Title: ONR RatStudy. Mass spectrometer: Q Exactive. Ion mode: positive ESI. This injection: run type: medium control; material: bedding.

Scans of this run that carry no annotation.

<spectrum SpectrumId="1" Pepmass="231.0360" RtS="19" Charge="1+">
<mz>56.9654 69.0339 71.0496 73.0288 84.9600 85.0286 97.0286 98.9755 116.9861 119.0185 128.9862 131.0017 133.0345 146.9962 149.0123 158.9968 161.0121 161.0285 170.9965 173.0290 174.9910 177.0068 182.0337 189.0070 190.9866 191.0222 191.0389 200.0440 203.0399 207.0172 208.9968 209.0496 214.1076 219.0180 221.0512 231.0350</mz>
<I>30 10 10 25 27 30 18 29 20 13 9 15 11 11 17 24 11 15 10 10 10 17 11 17 19 11 17 25 17 11 17 15 15 10 20 100</I>
</spectrum>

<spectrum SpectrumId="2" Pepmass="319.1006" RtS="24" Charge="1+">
<mz>56.9655 71.0496 85.0287 97.0285 123.0442 137.0596 149.0599 153.0089 158.0814 161.0598 163.0747 174.9922 177.0546 179.0699 193.0015 201.0074 203.0704 205.0016 219.0186 221.0812 257.0649 284.1511 287.0414 287.0736 287.1034 288.0771 301.0882 319.0999</mz>
<I>2 2 3 3 27 3 2 2 4 8 2 5 2 3 4 4 10 5 4 17 2 2 2 67 4 10 2 100</I>
</spectrum>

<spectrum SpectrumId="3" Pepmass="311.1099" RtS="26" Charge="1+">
<mz>73.0289 78.9873 85.0287 97.0283 99.0445 111.0443 115.0391 115.9148 117.0551 121.0652 131.0697 138.0544 143.0342 145.0500 147.0437 167.0705 179.0708 238.2326 280.1180 311.1100</mz>
<I>1 1 2 2 1 1 1 1 1 1 1 1 1 1 1 1 1 1 1 100</I>
</spectrum>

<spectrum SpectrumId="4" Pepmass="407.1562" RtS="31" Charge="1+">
<mz>78.9613 102.9370 140.0684 189.0080 211.0963 290.1811 370.8565 383.8539 384.8561 407.1534</mz>
<I>5 7 12 7 6 8 6 6 6 100</I>
</spectrum>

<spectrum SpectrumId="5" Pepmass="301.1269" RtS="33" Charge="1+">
<mz>56.9653 70.0653 89.0600 95.0492 121.0649 127.0379 137.0595 149.0599 155.0710 156.1816 159.0447 162.0764 165.0550 167.0703 168.0745 171.0341 177.0549 202.1078 209.0806 227.0914 269.0638 301.1257</mz>
<I>5 4 4 6 8 5 7 23 5 5 6 6 6 100 7 4 59 31 30 8 8 71</I>
</spectrum>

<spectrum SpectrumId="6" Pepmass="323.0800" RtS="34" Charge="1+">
<mz>81.0341 85.0285 105.0702 137.0597 147.0438 149.0236 167.0711 179.0709 229.0453 279.8796 281.8999</mz>
<I>76 69 54 68 66 72 85 100 59 60 71</I>
</spectrum>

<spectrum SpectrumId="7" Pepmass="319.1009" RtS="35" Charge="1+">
<mz>59.9175 63.9634 63.9702 84.9601 86.0965 100.0615 109.0285 137.0603 167.0706 177.0549 209.0812 227.0923 278.8562 287.0732 295.8817 319.0999</mz>
<I>5 5 5 6 5 5 8 6 75 28 22 11 6 62 6 100</I>
</spectrum>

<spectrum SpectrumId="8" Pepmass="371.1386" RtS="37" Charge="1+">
<mz>73.0472 91.0575 101.0601 129.0547 140.0687 147.0654 158.8894 168.0357 205.0477 206.0519 266.0758 267.0802 268.9789 285.0101 286.0115 299.0616 303.0195 339.1054 340.1079 355.0704 356.0708</mz>
<I>34 100 4 6 4 8 4 4 89 7 71 8 6 55 15 4 5 55 6 23 7</I>
</spectrum>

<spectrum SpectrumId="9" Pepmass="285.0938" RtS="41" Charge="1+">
<mz>57.0705 83.0606 89.0598 116.0707 222.1167 223.0606 225.0435 227.0220 285.0946</mz>
<I>8 6 5 4 4 5 4 5 100</I>
</spectrum>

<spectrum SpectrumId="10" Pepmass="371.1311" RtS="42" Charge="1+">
<mz>60.9923 73.0471 91.0575 111.0441 121.1516 129.0542 147.0654 205.0474 206.0522 266.0760 267.0812 268.9782 270.7295 285.0091 286.0096 299.0621 339.1048 340.1101 355.0703 356.0693 371.1325</mz>
<I>3 33 82 6 3 5 8 100 6 78 7 4 4 52 8 5 54 7 35 5 90</I>
</spectrum>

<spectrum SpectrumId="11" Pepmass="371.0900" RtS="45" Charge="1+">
<mz>73.0471 91.0575 111.0441 129.0547 147.0651 205.0475 266.0767 268.9788 285.0098 286.0094 303.0199 339.1046 355.0709 356.0694 371.0939</mz>
<I>35 100 5 7 4 31 35 5 46 10 4 23 28 5 16</I>
</spectrum>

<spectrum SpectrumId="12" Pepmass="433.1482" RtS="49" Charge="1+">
<mz>57.0705 71.0860 78.8916 85.1013 149.0238 172.2053 175.0372 197.9094 205.0258 394.6576 426.9749 433.1489</mz>
<I>12 12 6 16 9 7 10 7 7 7 8 100</I>
</spectrum>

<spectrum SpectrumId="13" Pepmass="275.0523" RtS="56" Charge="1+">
<mz>84.9600 96.0445 107.0493 149.0597 158.9284 163.0762 177.0911 181.0860 192.0393 193.0425 204.9345 205.0385 210.9513 214.9176 232.9285 234.9532 235.0579 239.0918 241.1073 250.9390 257.0406 275.0513</mz>
<I>12 9 11 4 6 4 4 28 100 11 4 3 3 5 36 3 60 4 4 12 10 16</I>
</spectrum>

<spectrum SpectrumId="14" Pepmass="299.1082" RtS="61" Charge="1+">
<mz>170.0574 171.0609 253.0727 299.1094</mz>
<I>100 13 4 95</I>
</spectrum>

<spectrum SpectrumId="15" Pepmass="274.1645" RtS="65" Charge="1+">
<mz>84.9598 95.0497 158.9278 176.9387 187.0272 192.0392 204.9331 210.9508 214.9175 221.0804 232.9283 239.0880 250.9384 269.1493 274.1660</mz>
<I>31 3 8 15 5 40 19 7 24 6 100 4 39 4 6</I>
</spectrum>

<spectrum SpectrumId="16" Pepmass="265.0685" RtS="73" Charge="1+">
<mz>72.0451 84.9598 87.0438 98.1071 169.1215 181.0846 192.0650 225.0073 225.1096 237.9079 253.1765 265.0683</mz>
<I>4 5 4 4 3 4 4 5 5 5 3 100</I>
</spectrum>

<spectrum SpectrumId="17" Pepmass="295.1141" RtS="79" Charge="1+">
<mz>74.0969 81.0705 99.0805 121.1450 128.0372 156.8804 295.1143</mz>
<I>3 4 4 3 4 4 100</I>
</spectrum>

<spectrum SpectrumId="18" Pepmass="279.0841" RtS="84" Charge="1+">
<mz>55.9349 57.0704 84.9598 121.0285 137.0598 149.0234 150.0269 200.9184 213.9229 219.0631 228.9143 231.9334 279.0835</mz>
<I>3 26 3 10 4 100 8 4 10 3 4 3 25</I>
</spectrum>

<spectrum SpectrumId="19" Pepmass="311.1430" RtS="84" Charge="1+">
<mz>197.0456 288.9291 302.7300 311.1453</mz>
<I>3 13 3 100</I>
</spectrum>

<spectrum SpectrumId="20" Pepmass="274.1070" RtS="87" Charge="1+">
<mz>84.9596 149.0600 151.0391 152.0425 158.9278 167.0703 179.0705 180.0740 204.9336 210.9501 214.9181 232.9283 250.9387 274.1071</mz>
<I>9 3 92 7 6 6 100 11 7 3 7 34 17 74</I>
</spectrum>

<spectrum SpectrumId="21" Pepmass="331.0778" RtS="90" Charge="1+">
<mz>92.8623 98.9842 105.0335 107.0493 108.0525 135.0445 137.0598 149.0599 153.0548 156.1381 173.0241 174.1500 181.0496 191.0342 195.0289 196.0326 197.1281 223.0604 239.0711 257.0810 267.0642 285.0747 313.0709</mz>
<I>5 10 8 100 7 9 7 84 23 27 7 5 8 11 89 10 24 21 7 26 11 81 11</I>
</spectrum>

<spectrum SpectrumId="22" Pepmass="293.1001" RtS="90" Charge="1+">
<mz>79.0543 84.0447 84.9599 85.0282 93.0701 96.0381 96.0443 99.0441 151.0756 202.1073 214.8016 251.0238 276.1194 293.0988</mz>
<I>6 6 9 7 6 4 6 5 6 5 5 8 6 100</I>
</spectrum>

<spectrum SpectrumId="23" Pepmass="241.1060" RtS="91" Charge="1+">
<mz>79.0546 81.0699 93.0700 95.0493 95.0858 97.0286 97.0650 99.0443 105.0339 107.0493 111.0444 117.0703 121.0651 125.0598 131.0857 145.0650 149.0599 149.0965 151.0393 159.0805 163.0760 167.0702 177.0907 178.0949 181.0498 181.0864 187.0757 194.9438 195.1020 195.1196 199.0281 205.0850 217.9596 223.0961 223.1438 241.1053</mz>
<I>10 18 21 4 4 13 5 4 5 6 13 5 5 9 14 4 4 5 5 19 6 34 35 5 4 12 4 15 34 5 13 17 11 30 5 100</I>
</spectrum>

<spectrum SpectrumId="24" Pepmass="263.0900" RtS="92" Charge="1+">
<mz>90.9765 175.0628 176.0702 190.0499 196.1342 197.1173 199.0276 204.0660 211.0966 232.0607 244.1552 246.0762 263.0890</mz>
<I>1 2 2 3 1 3 4 1 1 42 2 4 100</I>
</spectrum>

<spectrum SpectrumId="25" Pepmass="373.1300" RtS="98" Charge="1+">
<mz>73.0473 91.0576 119.0591 156.1392 219.0646 284.8970 286.0105 287.0083</mz>
<I>20 100 10 14 13 12 14 12</I>
</spectrum>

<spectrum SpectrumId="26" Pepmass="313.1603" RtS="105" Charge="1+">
<mz>70.0485 78.9296 80.0703 83.0490 84.9600 85.0284 151.0391 170.0570 172.9403 192.9118 199.9771 215.0584 217.0392 231.1008 233.0700 238.9172 243.0175 248.9015 261.0278 273.0642 290.0137 296.1488 313.1620</mz>
<I>3 3 3 3 4 3 3 10 2 5 3 22 3 3 3 3 29 12 18 3 3 3 100</I>
</spectrum>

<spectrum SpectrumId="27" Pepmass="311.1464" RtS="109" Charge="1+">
<mz>72.9901 79.0544 84.9598 90.0147 96.0447 99.1012 105.0336 106.0367 109.0650 118.0264 123.0440 137.0608 147.0443 148.0477 151.0384 167.0705 176.8473 206.0556 207.0582 223.0257 265.0373 279.0849 288.9280 289.0951 293.1392 311.1463</mz>
<I>1 1 1 1 1 1 29 2 1 1 2 1 6 6 1 1 1 13 2 5 1 5 2 1 1 100</I>
</spectrum>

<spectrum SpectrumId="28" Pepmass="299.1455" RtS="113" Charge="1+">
<mz>65.0148 71.0495 81.0698 84.0449 85.0288 89.0599 96.0441 99.0443 107.0492 109.0648 133.0643 137.0590 147.0447 151.0395 167.0710 167.9519 172.1341 203.0703 281.0997 281.1876 282.1697 299.1461</mz>
<I>3 3 4 5 7 6 5 4 6 4 4 5 4 4 4 4 5 4 4 5 5 100</I>
</spectrum>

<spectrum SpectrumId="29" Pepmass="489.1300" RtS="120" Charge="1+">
<mz>103.1318 107.1159 140.0686 147.0439 174.0298 175.0365 279.1197 294.0715 489.1346</mz>
<I>5 5 8 9 7 13 34 10 100</I>
</spectrum>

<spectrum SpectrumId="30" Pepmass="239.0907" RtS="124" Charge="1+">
<mz>59.0497 67.0546 71.0495 79.0545 83.0604 89.0597 91.0540 93.0701 95.0492 95.0855 96.0446 97.0283 97.0649 99.0443 105.0337 105.0701 107.0495 109.0286 119.0860 125.0599 129.0696 133.0860 137.0599 147.0803 151.0393 163.0754 175.0282 175.0757 179.0699 193.0861 197.0482 203.0709 215.0602 221.0809 222.1497 239.0894</mz>
<I>18 8 7 18 7 27 7 7 8 14 9 15 17 13 24 13 18 51 14 15 13 7 7 38 22 19 9 70 8 33 7 23 26 45 9 100</I>
</spectrum>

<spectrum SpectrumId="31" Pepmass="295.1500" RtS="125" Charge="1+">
<mz>72.0447 81.0701 85.0286 95.0493 95.0856 107.0489 137.0596 149.0962 161.0964 179.1066 189.0920 193.1331 197.1178 211.1444 212.1478 215.1279 227.0600 236.1635 249.1597 259.1443 261.1331 273.0646 277.1056 277.1545 278.1599</mz>
<I>3 4 8 5 4 5 4 4 3 8 3 20 9 14 3 4 4 4 4 14 13 4 8 100 15</I>
</spectrum>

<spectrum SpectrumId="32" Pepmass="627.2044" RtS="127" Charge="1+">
<mz>78.0515 101.0982 140.8587 175.0365 250.7492 258.0397 495.9386 597.1917 627.2039</mz>
<I>6 6 7 100 7 7 7 9 79</I>
</spectrum>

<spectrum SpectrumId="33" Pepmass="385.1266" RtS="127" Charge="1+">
<mz>62.0225 85.0285 163.1098 372.1115 385.1253</mz>
<I>5 5 4 5 100</I>
</spectrum>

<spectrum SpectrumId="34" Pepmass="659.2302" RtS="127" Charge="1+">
<mz>175.0365 205.0474 206.0508 267.1193 267.1576 399.1434 601.9986 659.2318</mz>
<I>13 100 4 4 8 5 4 22</I>
</spectrum>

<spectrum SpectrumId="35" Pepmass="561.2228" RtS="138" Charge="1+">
<mz>50.9847 88.9743 103.1028 103.9600 151.0392 213.0439 225.0764 231.0544 232.0582 249.0644 293.1330 299.1132 387.1341 388.1345</mz>
<I>3 4 3 4 21 6 8 83 7 25 4 5 100 8</I>
</spectrum>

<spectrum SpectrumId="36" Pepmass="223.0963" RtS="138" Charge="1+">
<mz>56.9653 79.0545 91.0545 93.0700 95.0492 95.0857 107.0492 107.0856 111.0441 113.9639 117.0699 121.0651 123.0440 131.0855 141.9586 145.0650 149.0233 149.0967 155.0708 155.9746 156.9830 159.0809 159.9692 163.0760 165.0546 177.0551 177.0911 177.9565 181.0862 183.0658 187.0755 199.9964 200.9728 204.1388 205.0858 223.0948</mz>
<I>16 15 14 20 25 37 18 14 20 20 15 22 24 27 24 23 50 17 16 34 13 39 22 23 17 35 52 20 17 15 40 15 42 15 56 100</I>
</spectrum>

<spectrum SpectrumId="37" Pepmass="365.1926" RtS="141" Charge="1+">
<mz>57.0704 203.0652 205.0814 206.0850 223.0926 241.0559 327.1743 345.1854 346.1888 365.1943</mz>
<I>4 4 100 9 7 7 10 24 4 47</I>
</spectrum>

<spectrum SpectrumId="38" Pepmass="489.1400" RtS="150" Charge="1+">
<mz>131.0493 134.9096 137.0597 140.0688 151.0394 177.0543 191.0694 202.0586 203.0322 203.0480 219.0638 229.0744 243.0527 264.0607 299.1832 368.8250 461.1822 489.1329</mz>
<I>28 7 10 7 8 12 6 6 59 7 9 10 7 41 7 7 7 100</I>
</spectrum>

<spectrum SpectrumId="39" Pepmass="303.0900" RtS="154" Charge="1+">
<mz>107.0492 108.0525 135.0441 137.0598 138.0629 141.0546 163.0391 164.0426 167.0340 168.0374 181.0497 209.0444 229.0861 230.0896 257.0807 258.0839 285.0751</mz>
<I>51 4 5 43 4 3 59 6 100 9 9 11 60 11 60 11 16</I>
</spectrum>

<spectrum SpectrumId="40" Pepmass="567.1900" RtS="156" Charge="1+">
<mz>147.0435 167.0708 175.0367 176.0405 189.0525 219.0638 227.1296 273.0754 274.0799 567.1840</mz>
<I>3 3 100 9 5 4 6 21 3 76</I>
</spectrum>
